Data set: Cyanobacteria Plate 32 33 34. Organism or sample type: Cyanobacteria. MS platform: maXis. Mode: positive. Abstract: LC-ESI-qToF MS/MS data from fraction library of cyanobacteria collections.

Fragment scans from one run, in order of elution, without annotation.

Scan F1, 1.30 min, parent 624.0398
[269.936, 6%]
[331.953, 9%]
[349.963, 6%]
[353.958, 5%]
[393.969, 9%]
[413.972, 6%]
[455.991, 8%]
[475.987, 7%]
[477.986, 5%]
[540.005, 8%]
[541.006, 9%]
[558.011, 16%]
[622.029, 100%]

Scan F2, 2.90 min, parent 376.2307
[99.023, 7%]
[107.047, 8%]
[117.069, 6%]
[119.089, 7%]
[152.052, 6%]
[157.093, 6%]
[161.094, 7%]
[166.068, 9%]
[179.076, 6%]
[209.118, 6%]
[220.083, 13%]
[220.115, 6%]
[242.103, 6%]
[248.112, 8%]
[253.048, 8%]
[256.117, 7%]
[342.185, 6%]
[358.221, 9%]
[359.222, 8%]
[360.200, 9%]
[374.214, 100%]
[376.227, 61%]

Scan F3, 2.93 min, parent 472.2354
[119.084, 6%]
[135.117, 10%]
[153.054, 10%]
[153.073, 6%]
[155.069, 7%]
[156.077, 7%]
[167.070, 8%]
[209.117, 11%]
[213.128, 7%]
[235.127, 6%]
[237.109, 6%]
[291.196, 26%]
[292.194, 7%]
[305.212, 28%]
[385.165, 7%]
[390.261, 5%]
[402.193, 17%]
[404.190, 7%]
[454.195, 7%]
[470.202, 6%]
[470.282, 6%]
[472.235, 100%]

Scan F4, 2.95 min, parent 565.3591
[100.113, 17%]
[109.103, 7%]
[111.041, 6%]
[119.084, 5%]
[128.072, 12%]
[132.106, 4%]
[135.043, 6%]
[140.072, 4%]
[203.143, 6%]
[207.112, 9%]
[208.097, 21%]
[210.153, 5%]
[211.108, 3%]
[225.120, 6%]
[228.157, 7%]
[332.195, 5%]
[341.239, 10%]
[342.250, 5%]
[361.171, 4%]
[438.294, 5%]
[452.264, 3%]
[565.358, 100%]

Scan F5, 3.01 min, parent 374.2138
[121.064, 10%]
[129.068, 7%]
[131.083, 7%]
[138.039, 6%]
[139.038, 5%]
[145.099, 8%]
[159.115, 7%]
[161.094, 7%]
[163.107, 5%]
[192.083, 13%]
[200.101, 5%]
[244.187, 6%]
[290.155, 5%]
[299.208, 7%]
[343.195, 5%]
[345.223, 5%]
[372.206, 6%]
[374.216, 100%]

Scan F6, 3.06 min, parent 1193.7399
[474.251, 11%]
[601.355, 100%]
[602.357, 29%]
[603.362, 9%]
[604.365, 5%]
[615.373, 76%]
[616.376, 28%]
[617.378, 8%]

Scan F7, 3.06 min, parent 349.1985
[105.069, 4%]
[107.047, 2%]
[109.099, 5%]
[121.067, 2%]
[156.095, 4%]
[177.091, 3%]
[179.080, 4%]
[209.137, 3%]
[263.168, 4%]
[317.147, 3%]
[332.132, 4%]
[347.129, 2%]
[347.180, 7%]
[347.213, 4%]
[349.198, 100%]

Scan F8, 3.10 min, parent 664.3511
[134.095, 8%]
[158.117, 7%]
[168.101, 15%]
[186.110, 11%]
[214.111, 12%]
[214.143, 51%]
[215.143, 7%]
[216.104, 16%]
[271.199, 17%]
[293.186, 15%]
[299.196, 95%]
[300.198, 24%]
[301.202, 8%]
[319.183, 6%]
[337.112, 7%]
[349.199, 100%]
[350.199, 15%]
[351.204, 7%]
[377.214, 8%]
[460.282, 44%]
[461.283, 18%]
[664.354, 45%]

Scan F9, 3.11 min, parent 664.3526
[134.095, 4%]
[168.102, 14%]
[168.141, 4%]
[169.111, 4%]
[186.113, 13%]
[214.107, 8%]
[214.143, 49%]
[215.146, 5%]
[216.102, 8%]
[271.201, 18%]
[272.202, 4%]
[293.184, 13%]
[299.196, 100%]
[300.201, 18%]
[349.198, 36%]
[350.201, 9%]
[366.166, 4%]
[400.245, 4%]
[460.280, 44%]
[461.280, 7%]
[462.283, 5%]
[664.353, 62%]

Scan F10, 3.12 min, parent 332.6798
[109.102, 6%]
[132.101, 13%]
[134.095, 57%]
[135.100, 6%]
[136.105, 8%]
[140.106, 6%]
[158.117, 24%]
[159.118, 6%]
[162.093, 13%]
[168.102, 42%]
[169.104, 7%]
[179.105, 5%]
[186.112, 100%]
[187.115, 17%]
[188.052, 69%]
[190.046, 6%]
[205.079, 32%]
[214.143, 12%]
[293.186, 10%]
[299.196, 36%]
[300.197, 8%]
[332.680, 44%]

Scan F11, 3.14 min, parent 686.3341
[133.103, 5%]
[188.052, 4%]
[209.131, 9%]
[282.079, 4%]
[347.186, 3%]
[349.199, 18%]
[350.199, 7%]
[351.201, 4%]
[357.104, 5%]
[361.165, 3%]
[397.203, 7%]
[471.187, 7%]
[473.197, 10%]
[542.220, 4%]
[555.234, 4%]
[556.258, 5%]
[573.251, 21%]
[574.248, 7%]
[601.249, 4%]
[623.350, 10%]
[684.267, 4%]
[686.335, 100%]

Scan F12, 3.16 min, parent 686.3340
[134.097, 30%]
[165.091, 12%]
[191.114, 8%]
[208.129, 6%]
[209.128, 17%]
[227.139, 13%]
[245.128, 6%]
[282.069, 6%]
[325.178, 7%]
[326.190, 6%]
[349.200, 14%]
[357.103, 6%]
[363.186, 7%]
[386.128, 6%]
[473.195, 14%]
[501.191, 7%]
[542.220, 8%]
[555.235, 7%]
[573.245, 27%]
[623.346, 19%]
[624.351, 12%]
[686.334, 100%]
